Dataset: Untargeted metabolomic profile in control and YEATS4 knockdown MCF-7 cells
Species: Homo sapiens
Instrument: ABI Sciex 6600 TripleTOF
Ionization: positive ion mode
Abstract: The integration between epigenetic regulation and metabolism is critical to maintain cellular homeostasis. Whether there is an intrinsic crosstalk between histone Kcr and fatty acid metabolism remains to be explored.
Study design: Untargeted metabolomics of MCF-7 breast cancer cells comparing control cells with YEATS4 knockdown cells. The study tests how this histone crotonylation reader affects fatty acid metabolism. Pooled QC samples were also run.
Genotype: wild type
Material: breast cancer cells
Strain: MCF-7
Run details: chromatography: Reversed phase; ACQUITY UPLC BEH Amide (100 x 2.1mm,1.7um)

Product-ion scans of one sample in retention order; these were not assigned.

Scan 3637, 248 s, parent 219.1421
Vs above 70% of base peak	72.0820
S 30-70%	86.0988, 98.9776
M 10-30%	55.0541, 60.0446
W below 10%	74.0617, 131.0615, 145.0804, 146.0809, 173.0772

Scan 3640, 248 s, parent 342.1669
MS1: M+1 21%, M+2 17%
Vs above 70% of base peak	170.0510, 301.1545
S 30-70%	152.0656
M 10-30%	59.0642, 153.0272, 188.0649, 240.9970, 255.1465, 283.1385, 284.1278, 319.1660
W below 10%	56.9673, 86.0988, 98.9818, 124.0498, 140.0449, 142.0662, 166.9152

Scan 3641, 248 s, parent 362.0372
Vs above 70% of base peak	170.0528, 214.9625, 270.9820, 301.1545
S 30-70%	98.9790, 130.9313, 152.0639, 153.0290, 172.9552, 230.0818, 241.0035, 260.9642, 269.9674, 283.1645, 320.1636, 328.1363
M 10-30%	138.0563, 142.0528

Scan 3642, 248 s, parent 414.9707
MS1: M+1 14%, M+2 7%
Vs above 70% of base peak	256.9703
S 30-70%	70.0667, 86.0975, 185.0933, 243.0478, 357.1302
M 10-30%	132.0965, 136.1441, 152.0639, 157.1030, 160.8061, 175.0277, 183.1520, 204.0621, 214.9646, 270.0574, 312.0680, 314.0772

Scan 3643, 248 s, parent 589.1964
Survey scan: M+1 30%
Vs above 70% of base peak	306.0864
M 10-30%	160.9452, 174.0437, 243.0521
W below 10%	166.2061, 172.0452, 198.9649, 200.2118, 202.2193, 211.9708, 229.8197, 241.1170, 246.8264, 249.7295, 256.9861, 257.1979, 278.9659, 290.8042

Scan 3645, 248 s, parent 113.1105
Vs above 70% of base peak	113.1134
S 30-70%	40.9991, 42.0369, 43.0286, 43.9488, 47.9801, 51.0062, 52.0098, 56.9948, 58.0522, 59.0080, 60.9091, 62.9874, 63.9390, 68.0462, 70.0643, 80.0500, 96.0094

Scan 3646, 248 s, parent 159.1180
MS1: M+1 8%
Vs above 70% of base peak	72.0807
S 30-70%	55.0562, 117.0588
M 10-30%	42.0351, 98.9775, 113.1104, 115.0558, 130.0706, 132.0851
W below 10%	58.0661, 59.0620, 71.9519, 96.0838, 105.0709, 142.0661

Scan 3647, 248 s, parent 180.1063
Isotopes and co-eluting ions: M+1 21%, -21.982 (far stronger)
Vs above 70% of base peak	56.9672
S 30-70%	45.0343, 55.0562, 57.0712, 72.0819, 117.0604, 132.0851
M 10-30%	43.0157, 46.9933, 58.0661, 58.9605, 59.8944, 61.9345, 71.0606, 78.9448, 88.8935, 98.9803, 180.1063

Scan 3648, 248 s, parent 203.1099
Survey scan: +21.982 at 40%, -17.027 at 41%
Vs above 70% of base peak	44.0505
S 30-70%	119.0730, 157.0500
M 10-30%	43.0212, 70.0690, 83.0027, 86.0636, 92.0589, 118.0661, 120.0888, 130.0674, 132.0463
W below 10%	51.9865, 56.9428, 67.0748, 91.0503, 95.9846, 105.0334

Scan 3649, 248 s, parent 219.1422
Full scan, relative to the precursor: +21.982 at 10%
Vs above 70% of base peak	72.0819, 86.0975
S 30-70%	98.9789
M 10-30%	55.0541, 60.0478, 146.0621
W below 10%	41.0405, 42.0351, 43.0184, 71.9555, 74.0641, 116.9904, 128.0526, 131.0647, 132.1045, 145.0803, 147.0642, 155.1134

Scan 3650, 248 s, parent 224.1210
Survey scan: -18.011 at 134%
Vs above 70% of base peak	60.0435, 84.0456, 86.0975, 120.0811, 136.0670
S 30-70%	45.0362, 55.0551, 82.0655, 83.0539, 90.0620, 98.9789, 100.9799, 110.0598, 128.0526, 146.0842, 206.1168
M 10-30%	43.0166, 56.0544

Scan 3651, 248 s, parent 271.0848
Vs above 70% of base peak	98.9789
M 10-30%	153.0254, 170.0545
W below 10%	56.9662, 86.0975, 124.0466, 128.9894, 134.0581, 140.0381, 142.0560, 152.0759, 213.0442, 219.0823, 230.0774

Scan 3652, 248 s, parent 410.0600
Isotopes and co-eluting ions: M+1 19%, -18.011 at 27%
Vs above 70% of base peak	328.0521
M 10-30%	98.9789, 204.0338, 369.1246
W below 10%	56.9662, 86.0988, 132.1061, 149.0290, 170.0527, 174.0473, 188.0667, 214.9603, 230.0795, 238.0020, 252.0645, 351.0950

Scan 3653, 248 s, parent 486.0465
Vs above 70% of base peak	328.0495
S 30-70%	312.9273, 360.1374, 461.0724
M 10-30%	52.9208, 65.8911, 78.9610, 86.1014, 106.9752, 132.1093, 184.9326, 214.9706, 231.2406, 252.0511, 256.0090, 256.9926, 270.0619, 278.8484

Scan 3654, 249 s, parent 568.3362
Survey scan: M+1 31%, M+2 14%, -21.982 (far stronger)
Vs above 70% of base peak	568.3364
S 30-70%	437.2380
M 10-30%	486.0318, 508.1805
W below 10%	83.0283, 113.8515, 120.0827, 128.9160, 179.0930, 204.0037, 231.9357, 317.0778, 327.1389, 376.1319, 379.8779, 390.4496, 403.2210, 419.1850

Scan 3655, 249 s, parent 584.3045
Vs above 70% of base peak	568.3364, 584.2976
M 10-30%	69.0889, 71.0891, 107.8681, 133.8596, 153.9621, 162.0541, 166.0918, 175.8261, 195.8784, 200.1997, 221.1214, 244.1487, 258.2129, 270.0110, 342.1156, 524.1766

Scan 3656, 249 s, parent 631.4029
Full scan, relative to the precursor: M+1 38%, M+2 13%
Vs above 70% of base peak	631.4044
M 10-30%	253.1747, 602.0064
W below 10%	53.0692, 64.9646, 91.0999, 100.9404, 122.9471, 162.9678, 218.8348, 239.1329, 272.2094, 280.1359, 283.8671, 289.2029, 307.7530, 312.1447, 391.9283

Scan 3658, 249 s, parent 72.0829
Vs above 70% of base peak	72.0843
S 30-70%	42.0378, 47.8401, 48.3908, 50.1666, 53.9068, 59.9216, 68.3039
M 10-30%	43.0396, 43.9600, 50.9801, 52.0067, 53.0149, 55.9587, 56.2925, 56.9015, 57.0606, 58.2107

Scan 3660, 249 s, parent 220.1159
Vs above 70% of base peak	89.0353
S 30-70%	58.0682, 86.0988, 157.0800
M 10-30%	60.0467, 69.0761, 72.0819, 73.0877, 87.1019, 98.9789, 130.0706, 145.0905, 147.0625, 174.1085, 177.1424, 185.0817, 203.0894
W below 10%	56.9662

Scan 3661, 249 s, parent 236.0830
Vs above 70% of base peak	154.0772
S 30-70%	41.0568, 72.9880, 81.0312, 84.0520, 86.1027, 88.0699, 89.0380, 108.0681, 109.9802, 112.0130, 123.0624, 124.0685, 126.0424, 130.0658, 136.0113, 142.0745, 146.0655

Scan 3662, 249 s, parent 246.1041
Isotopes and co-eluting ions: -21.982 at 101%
Vs above 70% of base peak	85.0276
M 10-30%	57.9879, 60.0849, 67.9813, 98.9789, 102.9710, 107.0697, 108.0462, 112.0517, 117.0497, 124.0106, 124.9561, 136.0654, 139.1548, 143.0443, 144.0968, 158.1174, 187.1023

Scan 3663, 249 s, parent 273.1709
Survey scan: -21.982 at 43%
Vs above 70% of base peak	158.0891
S 30-70%	75.0275, 98.9803, 145.0803, 204.0378, 227.1620
M 10-30%	51.9743, 85.0328, 86.0988, 89.9127, 91.0463, 100.9757, 118.0661, 124.0481, 130.0739, 138.9775, 144.0833, 148.8797

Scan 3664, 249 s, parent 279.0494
Vs above 70% of base peak	149.0272
M 10-30%	57.0712, 98.9761, 201.0537
W below 10%	110.9758

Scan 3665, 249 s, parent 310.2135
Vs above 70% of base peak	149.0272, 180.0723
S 30-70%	98.9761, 170.0582, 198.0777, 236.1367
M 10-30%	57.0755, 64.9714, 78.9310, 84.0662, 168.0646, 201.0557, 208.1475, 209.1158, 248.1284, 254.1550, 279.1019, 301.8009

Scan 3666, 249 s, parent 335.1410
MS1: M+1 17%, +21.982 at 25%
Vs above 70% of base peak	204.0378
M 10-30%	147.0148, 160.0513
W below 10%	56.9651, 67.9848, 72.9652, 83.9773, 140.0465, 150.0016, 160.9967, 170.0545, 172.0156, 174.0324, 176.0442, 186.0274, 190.0280, 192.0423, 335.1434

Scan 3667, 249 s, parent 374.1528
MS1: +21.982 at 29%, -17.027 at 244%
Vs above 70% of base peak	243.0520
S 30-70%	204.0439, 314.0670
M 10-30%	67.9848, 79.0247, 80.9743, 88.0106, 130.8347, 132.1045, 140.0199, 156.0232, 159.0182, 166.0900, 170.0362, 177.9363, 182.9636, 186.0331, 226.1231

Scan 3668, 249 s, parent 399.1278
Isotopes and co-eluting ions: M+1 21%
Vs above 70% of base peak	399.1338
M 10-30%	70.0666, 86.1014, 256.9724, 286.0401, 304.0562, 358.0654
W below 10%	117.9027, 120.0811, 124.9357, 128.0780, 136.1490, 154.9402, 163.0019, 183.1404, 187.1139, 205.1857, 208.9959

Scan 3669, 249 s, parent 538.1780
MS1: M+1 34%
Vs above 70% of base peak	538.1786
M 10-30%	205.8969, 281.0634, 281.6999, 282.0680, 283.0721, 285.0285, 417.0556, 505.1310
W below 10%	82.0846, 124.0121, 132.1077, 147.0693, 184.0735, 192.9314, 207.0399, 223.1007, 261.9935

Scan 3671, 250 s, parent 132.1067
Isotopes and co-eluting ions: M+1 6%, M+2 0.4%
Vs above 70% of base peak	44.0514
S 30-70%	43.0562, 86.1001
M 10-30%	41.0396
W below 10%	69.0726

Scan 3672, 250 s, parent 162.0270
Vs above 70% of base peak	70.0302
S 30-70%	58.9940, 86.0975
M 10-30%	43.0553, 44.0486, 48.0727, 86.9931, 88.0211
W below 10%	44.9806, 46.9923, 53.9657, 66.0863, 73.0300, 84.0830, 98.0040, 105.0075, 107.0552, 109.0610

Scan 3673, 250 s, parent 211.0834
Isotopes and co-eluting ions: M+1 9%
Vs above 70% of base peak	56.9651
S 30-70%	100.9969
M 10-30%	83.9799, 108.0170, 125.0299, 128.9926, 165.0990
W below 10%	58.9756, 70.0172, 81.0046, 81.9955, 82.9860, 95.0493, 96.9993, 98.9635, 107.0610, 110.9773, 122.0356

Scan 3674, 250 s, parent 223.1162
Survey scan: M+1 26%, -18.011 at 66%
Vs above 70% of base peak	119.0515, 123.0453, 136.0768
S 30-70%	91.0557, 95.0520, 98.9775
M 10-30%	59.0620, 107.0508, 147.0455, 165.0611
W below 10%	42.0341, 56.9651, 77.0397, 99.9840, 103.0595, 118.0707, 137.0623, 177.1069

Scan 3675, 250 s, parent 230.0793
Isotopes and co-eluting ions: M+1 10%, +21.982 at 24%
Vs above 70% of base peak	98.9789
M 10-30%	56.9651, 70.0666
W below 10%	54.9874, 59.0588, 71.0701, 71.9531, 72.9616, 82.9860, 91.0584, 95.0534, 100.9941, 108.0185, 123.0484, 124.0419, 136.0850, 153.0341, 170.0527

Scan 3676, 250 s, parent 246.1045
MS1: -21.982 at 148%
Vs above 70% of base peak	85.0315
S 30-70%	98.9789
M 10-30%	56.9651, 57.0712, 60.0805, 67.9860, 83.9773, 103.0138, 103.9775, 113.9850, 117.9287, 120.0811, 123.0796, 124.0497, 136.0654, 143.0393, 144.0833, 153.0202

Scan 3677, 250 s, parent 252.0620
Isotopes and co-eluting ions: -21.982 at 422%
Vs above 70% of base peak	170.0546
S 30-70%	56.9630, 124.0450, 140.0415
M 10-30%	83.9799, 100.9912, 108.0126, 122.0325, 128.9894, 142.0594, 153.0706, 178.1032, 188.0648, 190.0725
W below 10%	43.0166, 67.9825, 72.9604, 81.9968

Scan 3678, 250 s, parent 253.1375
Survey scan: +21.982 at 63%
Vs above 70% of base peak	56.9683
S 30-70%	45.0325, 70.0666, 124.0450, 140.0448, 170.0509, 171.0511, 201.0975
M 10-30%	82.0006, 87.0455, 89.0619, 93.0458, 96.0810, 103.0381, 108.0594, 109.0199, 110.0863, 111.0513

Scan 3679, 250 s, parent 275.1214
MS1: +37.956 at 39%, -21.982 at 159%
Vs above 70% of base peak	98.9789, 102.9710
S 30-70%	86.0988, 102.0107, 155.0365, 169.0956, 214.9603
M 10-30%	44.9797, 60.9617, 71.0748, 85.0859, 100.0219, 100.9701, 110.9758, 114.0360, 117.9638, 128.9224, 144.0327

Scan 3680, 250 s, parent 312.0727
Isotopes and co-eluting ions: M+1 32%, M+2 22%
Vs above 70% of base peak	170.0527
M 10-30%	56.9662, 98.9789, 124.0466, 140.0415, 182.9959, 188.0667, 198.9807, 230.0753, 252.0601, 278.1049
W below 10%	83.9760, 132.0964, 134.0483, 142.0644, 149.0324, 150.0567, 153.0202

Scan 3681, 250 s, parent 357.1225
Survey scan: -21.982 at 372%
Vs above 70% of base peak	170.0600, 198.9807, 244.0346, 256.9656, 260.2540
S 30-70%	72.0437, 87.0442, 116.1407, 140.9777, 151.0534, 173.9602, 185.0358, 202.9673, 210.0191, 214.9624, 228.0249, 241.9971, 254.8321

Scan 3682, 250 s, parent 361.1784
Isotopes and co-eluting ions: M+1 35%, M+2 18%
Vs above 70% of base peak	170.0564, 301.1568
S 30-70%	98.9775, 319.1634
M 10-30%	86.0975, 135.0852, 142.0561, 152.0170, 153.0341, 154.9385, 157.0765, 166.0936, 171.9843, 230.0816, 271.1323, 284.1347, 302.0159, 320.1383

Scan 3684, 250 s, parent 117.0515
Vs above 70% of base peak	102.0291
S 30-70%	89.0181
M 10-30%	43.0322, 46.9991, 54.0359
W below 10%	42.0223, 43.9721, 44.9834, 48.0727, 49.0008, 54.9884, 65.0383, 72.0485, 73.9976, 76.0242, 90.0527, 92.0386, 98.9747

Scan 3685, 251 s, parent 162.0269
Vs above 70% of base peak	70.0290
S 30-70%	58.9961
M 10-30%	46.9972, 86.9891, 107.0610, 116.0196, 134.0760
W below 10%	40.0393, 44.0542, 56.0534, 61.0715, 82.8888, 85.0652, 102.0277, 107.9236, 118.0493, 121.0564, 132.9733

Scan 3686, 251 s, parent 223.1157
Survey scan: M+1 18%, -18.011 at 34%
Vs above 70% of base peak	119.0531, 123.0484, 136.0801
S 30-70%	59.0609, 91.0557, 98.9789
M 10-30%	95.0507, 107.0508, 147.0489
W below 10%	42.0341, 77.0397, 83.0014, 99.9797, 109.0668, 121.0657, 141.0428, 165.0611, 177.1087

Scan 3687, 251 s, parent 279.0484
Vs above 70% of base peak	149.0273
M 10-30%	98.9775, 201.0537
W below 10%	57.0712, 70.0666, 116.0741, 136.0785

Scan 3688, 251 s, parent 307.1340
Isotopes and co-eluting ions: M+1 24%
Vs above 70% of base peak	122.0744
S 30-70%	144.0479, 164.0839
M 10-30%	149.0290, 158.0927, 174.0436, 175.0536
W below 10%	56.9683, 81.0464, 98.9789, 126.0408, 130.0674, 225.0171, 244.1224, 279.1066

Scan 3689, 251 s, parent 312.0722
Vs above 70% of base peak	170.0546
S 30-70%	56.9651, 188.0648, 198.9827
M 10-30%	122.0776, 124.0450, 144.0496, 164.0857, 216.9967, 252.0578
W below 10%	72.9568, 84.9343, 86.1014, 96.0576, 98.9775, 108.0156, 140.0531, 152.0447

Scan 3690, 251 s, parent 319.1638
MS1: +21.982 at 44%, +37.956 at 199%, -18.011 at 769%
Vs above 70% of base peak	170.0509
S 30-70%	71.0855, 72.9568, 86.1001, 87.0586, 91.8581, 98.9817, 124.0450, 132.1045, 147.0216, 153.0324, 154.0738, 154.8580, 166.8316, 188.0840, 214.9582, 283.1501, 284.1300

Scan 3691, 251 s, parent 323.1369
Vs above 70% of base peak	240.9946
S 30-70%	98.9761
M 10-30%	54.9853, 59.0609, 188.0860, 259.0040
W below 10%	45.9224, 107.9980, 110.9787, 120.0658, 161.9987, 177.0096, 178.0207, 192.0384, 196.9499, 198.9846, 203.9917, 209.1158

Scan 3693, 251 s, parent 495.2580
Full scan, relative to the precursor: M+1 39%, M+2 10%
Vs above 70% of base peak	495.2555
S 30-70%	305.1722
M 10-30%	120.0842, 175.1206
W below 10%	41.9713, 65.9367, 70.0666, 86.0740, 91.0771, 115.9394, 116.0726, 124.0732, 128.0542, 190.1016, 214.9603, 391.0914, 433.1102, 477.2418

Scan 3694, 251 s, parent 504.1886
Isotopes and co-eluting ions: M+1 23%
Vs above 70% of base peak	362.0308, 495.2617
S 30-70%	403.1138
M 10-30%	44.0551, 120.0827, 130.0867, 166.0918, 174.0491, 175.1280, 215.0675, 242.1086, 253.0294, 305.1673, 315.0117, 324.0679, 339.0759, 357.1061, 373.0529

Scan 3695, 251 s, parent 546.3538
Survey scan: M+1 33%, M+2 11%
Vs above 70% of base peak	129.1044, 260.1973
S 30-70%	86.1001, 242.1983, 287.1465, 373.2890, 486.0566, 504.1713
M 10-30%	125.1070, 132.1077, 133.1711, 268.1024, 315.7379, 320.2892, 328.0419, 330.1810, 378.9554, 413.0558

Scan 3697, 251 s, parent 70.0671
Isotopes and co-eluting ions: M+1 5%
Vs above 70% of base peak	42.6955, 45.0165, 45.9034, 49.9250, 51.9885, 52.6319, 53.0426, 53.2003, 54.1062, 54.2138, 54.6669, 54.9937, 55.1929, 55.7204, 56.8093, 57.4392, 68.0533, 70.0702

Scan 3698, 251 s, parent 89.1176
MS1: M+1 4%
Vs above 70% of base peak	43.0314
M 10-30%	44.0505, 46.0730, 72.0820
W below 10%	41.0343, 42.0333, 45.0372, 45.9091, 47.0541, 49.9816, 50.9109, 54.0359, 55.0562, 55.9062, 56.0524, 57.0384, 58.0297, 58.9670

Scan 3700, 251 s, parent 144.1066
Vs above 70% of base peak	84.0804
S 30-70%	58.9789, 74.0618, 102.0590, 144.1037
M 10-30%	58.0651, 75.9446, 81.0718, 85.0899, 98.0987, 102.9697
W below 10%	43.0212, 56.0524, 57.0628, 63.0098, 70.0690, 91.0611, 114.1172

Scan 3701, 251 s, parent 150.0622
Vs above 70% of base peak	50.9019, 51.9004, 52.9976, 55.0166, 56.0513, 59.0545, 59.9445, 61.0320, 64.0234, 65.0440, 66.0452, 70.0655, 72.0462, 80.0588, 81.0730, 87.0089, 94.0654, 122.0342

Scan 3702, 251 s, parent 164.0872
Vs above 70% of base peak	82.0147, 107.9251
S 30-70%	40.9893, 43.0544, 44.0001, 45.9453, 48.9920, 53.0713, 58.9972, 61.0123, 67.0403, 70.0337, 86.9892, 100.0206, 104.0592, 118.0707, 136.1720, 147.0609

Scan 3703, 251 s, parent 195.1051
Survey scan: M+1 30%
Vs above 70% of base peak	123.0080
S 30-70%	56.0608, 82.0198, 85.0082, 92.0886, 100.0164, 109.0654, 149.1097, 149.8468, 178.0827
M 10-30%	134.8893, 134.9906, 136.0360, 137.0294, 138.1223, 138.9080, 140.9611, 142.0528

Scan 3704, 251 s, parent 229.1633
Vs above 70% of base peak	70.0655
M 10-30%	74.0618, 86.0989, 116.0757
W below 10%	56.9673, 69.0727, 94.0136, 97.1323, 98.9720, 102.9269, 109.0669, 111.9730, 115.9637, 120.0874, 124.9012, 146.9314, 177.0640, 183.0930

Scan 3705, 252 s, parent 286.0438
Vs above 70% of base peak	67.9826, 204.0400
S 30-70%	56.9683, 70.0690, 81.9956, 133.0026, 147.0183, 152.0587, 152.9404, 154.9351, 160.0479, 172.9552, 176.0425, 184.9538, 186.0294, 198.9709, 222.0504, 268.0197

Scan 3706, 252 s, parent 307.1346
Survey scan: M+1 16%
Vs above 70% of base peak	122.0745, 164.0876
S 30-70%	144.0514
W below 10%	174.0456, 175.0426, 225.0152
